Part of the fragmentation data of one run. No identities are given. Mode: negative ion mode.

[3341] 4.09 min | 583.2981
[192.0552,100] [152.9997,50] [403.2455,50]

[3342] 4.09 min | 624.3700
[583.2717,100] [583.3328,100] [201.0355,50]

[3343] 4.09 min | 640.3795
[640.3815,100] [162.9558,20] [217.0082,20] [356.1813,20] [566.3204,20] [566.3438,20] [583.2684,20] [624.3715,20]

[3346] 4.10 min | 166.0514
[103.0532,100] [92.0358,50] [108.0404,50] [121.0248,50] [147.0401,50]

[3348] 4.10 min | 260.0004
[89.0225,100] [115.0199,27] [132.0179,16] [71.0188,11] [115.0335,5] [187.0391,5] [203.8304,5] [221.8371,5]

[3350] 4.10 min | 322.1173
[89.0251,100] [107.0277,11] [190.0761,7] [100.0415,3] [119.0297,3] [190.0896,3]

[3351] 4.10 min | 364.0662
[192.0494,100] [89.0251,6] [107.0277,6] [147.0315,6] [162.0423,6] [164.0752,6] [236.0849,6] [150.0283,3] [191.0537,3]

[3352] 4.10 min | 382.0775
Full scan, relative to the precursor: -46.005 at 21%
[89.0264,100] [137.0472,50] [190.0741,50] [192.0513,50] [59.0118,25] [111.0300,25] [180.0454,25]

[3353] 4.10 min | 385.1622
[164.0716,100] [59.0140,23] [147.0469,21] [100.0387,16] [119.0358,12] [89.0225,12] [103.0574,7] [72.0134,4] [83.0181,4] [101.0206,4]
[142.0499,4]

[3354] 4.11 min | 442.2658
[164.0734,100] [200.1022,69] [89.0225,41] [147.0383,28] [182.0912,28] [100.0401,14] [119.0297,14] [155.0785,14] [183.1203,14] [217.0000,14]

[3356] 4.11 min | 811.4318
[571.2768,100] [781.4233,15] [255.2261,9] [811.4204,7] [152.9910,5] [315.0548,5] [391.2231,5] [572.2949,5] [241.0091,3] [391.2037,3]

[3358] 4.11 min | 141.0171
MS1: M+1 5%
[59.0150,100]

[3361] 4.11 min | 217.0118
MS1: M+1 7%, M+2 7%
[89.0238,100] [43.0186,13]

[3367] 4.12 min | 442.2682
[164.0716,100] [147.0451,11] [101.0234,6] [89.0238,5] [103.0588,5] [119.0389,5] [59.0129,3] [100.0358,3] [182.0874,3] [182.1044,3]
[200.1022,3] [247.0143,3]

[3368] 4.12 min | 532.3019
[89.0224,100] [164.0698,100] [200.1062,67] [442.2668,67] [164.0806,33] [182.0893,33] [201.0175,33] [217.0040,33] [410.2365,33] [442.2816,33]
[443.2691,33]

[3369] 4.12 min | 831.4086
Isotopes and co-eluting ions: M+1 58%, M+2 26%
[442.2638,100] [663.3406,100] [442.2786,50] [489.1933,50] [617.2852,50] [663.3624,50] [677.3286,50]

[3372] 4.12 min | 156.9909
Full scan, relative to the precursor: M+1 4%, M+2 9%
[59.0139,100]

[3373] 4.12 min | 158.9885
[59.0139,100] [61.0190,4]

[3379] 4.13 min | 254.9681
[59.0129,100]

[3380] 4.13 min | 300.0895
[59.0150,100] [89.0224,70] [78.9593,28] [63.9601,14] [83.0130,14] [115.0214,14] [147.0434,14] [184.0646,14] [300.0902,14]

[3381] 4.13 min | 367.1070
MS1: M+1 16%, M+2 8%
[164.0716,100] [147.0468,36] [72.0086,9] [103.0560,7]

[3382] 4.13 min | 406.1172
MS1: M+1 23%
[164.0698,100] [203.0828,45] [147.0434,45] [241.0331,14] [103.0546,11] [116.0515,7] [72.0098,3] [142.0666,3] [159.0902,3] [165.0774,3]

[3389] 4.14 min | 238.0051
[147.0468,100] [103.0531,75] [164.0715,49] [72.0074,33] [91.0517,8]

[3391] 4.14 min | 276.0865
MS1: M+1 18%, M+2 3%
[147.0468,100] [89.0251,60] [164.0733,60] [103.0560,28] [72.0110,13] [43.0195,4] [91.0557,4]

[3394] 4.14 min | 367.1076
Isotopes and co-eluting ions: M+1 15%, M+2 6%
[164.0715,100] [147.0451,32] [103.0574,8] [72.0086,6]

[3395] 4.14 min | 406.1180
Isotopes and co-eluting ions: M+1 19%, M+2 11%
[164.0715,100] [203.0827,40] [147.0468,27] [241.0352,7] [116.0515,6] [159.0884,5] [103.0531,3] [72.0110,2]

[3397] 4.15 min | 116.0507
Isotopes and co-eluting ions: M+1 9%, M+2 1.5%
[116.0530,100]

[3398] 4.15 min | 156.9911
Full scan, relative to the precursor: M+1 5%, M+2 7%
[59.0139,100]

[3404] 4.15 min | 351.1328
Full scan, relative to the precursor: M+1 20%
[164.0733,100] [147.0434,49] [203.0807,15] [72.0110,11] [89.0238,11] [103.0545,8] [241.0330,5] [108.9008,3] [130.0811,3] [142.0750,3]
[146.0602,3] [186.0564,3]

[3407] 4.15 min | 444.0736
[241.0396,100] [203.0827,6] [130.0699,4] [242.0376,3]

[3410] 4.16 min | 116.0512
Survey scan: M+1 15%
[116.0575,100]

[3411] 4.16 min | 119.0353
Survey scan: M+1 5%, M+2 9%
[59.0129,100]

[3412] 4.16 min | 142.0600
[41.9999,100] [59.0183,100] [58.0282,67] [43.0186,33] [60.0199,33] [116.0500,33]

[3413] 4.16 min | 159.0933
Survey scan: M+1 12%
[59.0129,100] [61.0223,4]

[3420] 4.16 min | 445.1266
[241.0352,100] [203.0828,68] [242.0354,18] [130.0651,8] [243.0354,7] [116.0500,5] [159.0919,5] [204.0912,4] [89.0238,3] [131.0686,3]
[164.0661,3] [177.0918,3]

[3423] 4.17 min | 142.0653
[58.0357,100] [41.9999,50] [59.0150,50]

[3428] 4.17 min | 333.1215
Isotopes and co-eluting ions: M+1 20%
[164.0697,100] [89.0251,72] [147.0434,63] [130.0843,52] [72.0134,10] [103.0531,9]

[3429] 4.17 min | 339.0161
[241.0352,100] [130.0667,20] [129.0559,9] [164.0733,6] [147.0417,3] [130.0859,3]

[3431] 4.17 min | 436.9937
[164.0697,100] [241.0331,65] [147.0468,38] [59.0172,8] [101.0220,6] [141.0151,6] [100.0429,5] [119.0342,5] [89.0251,4] [103.0517,4]
[130.0651,2] [142.0499,2] [142.9775,2] [156.9952,2] [165.0720,2]

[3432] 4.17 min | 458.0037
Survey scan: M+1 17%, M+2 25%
[164.0733,100] [59.0161,5] [262.0459,5] [147.0434,3] [241.0374,2] [156.9952,2]

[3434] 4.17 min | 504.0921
[241.0374,100] [164.0679,98] [203.0868,66] [116.0500,5] [406.1144,5] [147.0434,3] [159.0866,3] [165.0774,3] [186.9967,3] [262.0436,3]
[301.0670,3] [406.1371,3]

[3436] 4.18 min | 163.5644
[103.0589,100] [72.0111,80] [77.0420,28] [147.0503,22] [91.0585,8] [42.0008,5] [44.9984,3] [45.0041,3] [118.0659,3]

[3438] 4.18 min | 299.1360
[130.0892,100] [59.0129,4] [89.0252,4] [130.0652,4]

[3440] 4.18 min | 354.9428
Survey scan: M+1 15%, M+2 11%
[59.0140,100] [164.0717,54] [130.0860,34] [147.0452,16] [156.9935,12] [158.9857,4] [114.9838,3] [60.0189,2] [61.0147,2] [72.0111,2]
[103.0546,2]

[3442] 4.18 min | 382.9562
[89.0225,100] [164.0699,28] [59.0129,5] [147.0418,4] [186.9988,2] [203.0809,2]

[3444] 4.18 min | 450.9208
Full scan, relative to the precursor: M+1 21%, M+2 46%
[156.9935,100] [59.0140,83] [241.0398,5]

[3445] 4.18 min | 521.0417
[241.0398,100] [156.9935,52] [228.0646,29] [130.0876,23] [521.0479,21] [59.0140,10] [203.0909,7] [242.0421,7] [157.9898,3] [243.0378,3]
[279.0077,3] [322.9325,3]

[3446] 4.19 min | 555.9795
[164.0735,100] [262.0483,47] [156.9918,24] [59.0129,4] [165.0775,3] [241.0376,3] [130.0844,2] [263.0638,2]

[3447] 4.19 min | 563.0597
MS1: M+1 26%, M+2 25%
[164.0735,100] [262.0461,25] [367.1049,15] [165.0775,5] [156.9935,4] [224.9496,4] [147.0452,2] [241.0398,2] [263.0547,2]

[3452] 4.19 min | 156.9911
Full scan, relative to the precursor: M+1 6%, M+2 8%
[59.0129,100]

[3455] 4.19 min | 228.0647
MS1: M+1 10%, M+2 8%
[130.0876,100] [59.0151,4]

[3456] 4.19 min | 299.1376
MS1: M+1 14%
[130.0876,100]

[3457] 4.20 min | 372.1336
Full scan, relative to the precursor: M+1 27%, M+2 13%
[130.0860,100] [203.0829,55] [241.0420,17] [116.0531,11] [159.0921,9] [142.0701,4] [130.0636,2]

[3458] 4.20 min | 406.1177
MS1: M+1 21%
[164.0699,100] [203.0829,89] [147.0469,22] [241.0332,18] [116.0500,14] [130.0860,10] [159.0921,8] [142.0701,7] [72.0087,5] [74.0234,4]
[103.0546,4] [165.0739,3]

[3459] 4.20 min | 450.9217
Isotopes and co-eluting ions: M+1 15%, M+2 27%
[156.9918,100] [59.0140,82] [164.0717,3]

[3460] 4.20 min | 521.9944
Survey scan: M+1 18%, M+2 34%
[130.0876,100] [228.0603,78] [156.9900,40] [59.0161,10] [241.0354,7]

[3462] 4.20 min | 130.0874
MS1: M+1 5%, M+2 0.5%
[130.0893,100] [45.0022,60] [66.0343,40] [88.0389,40] [68.0534,20] [71.0177,20] [82.0671,20]

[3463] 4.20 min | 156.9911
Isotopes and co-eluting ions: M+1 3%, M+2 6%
[59.0140,100]

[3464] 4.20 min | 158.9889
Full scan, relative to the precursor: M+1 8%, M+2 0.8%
[59.0140,100] [61.0180,5]

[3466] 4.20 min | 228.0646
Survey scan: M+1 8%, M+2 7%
[130.0877,100] [59.0151,3]

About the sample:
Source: Homo sapiens
Instrument: ABI Sciex 6600 TripleTOF
Strain: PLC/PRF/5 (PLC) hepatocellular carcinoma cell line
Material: Cultured cells
Genotype: circLARP2 knockout
Sample: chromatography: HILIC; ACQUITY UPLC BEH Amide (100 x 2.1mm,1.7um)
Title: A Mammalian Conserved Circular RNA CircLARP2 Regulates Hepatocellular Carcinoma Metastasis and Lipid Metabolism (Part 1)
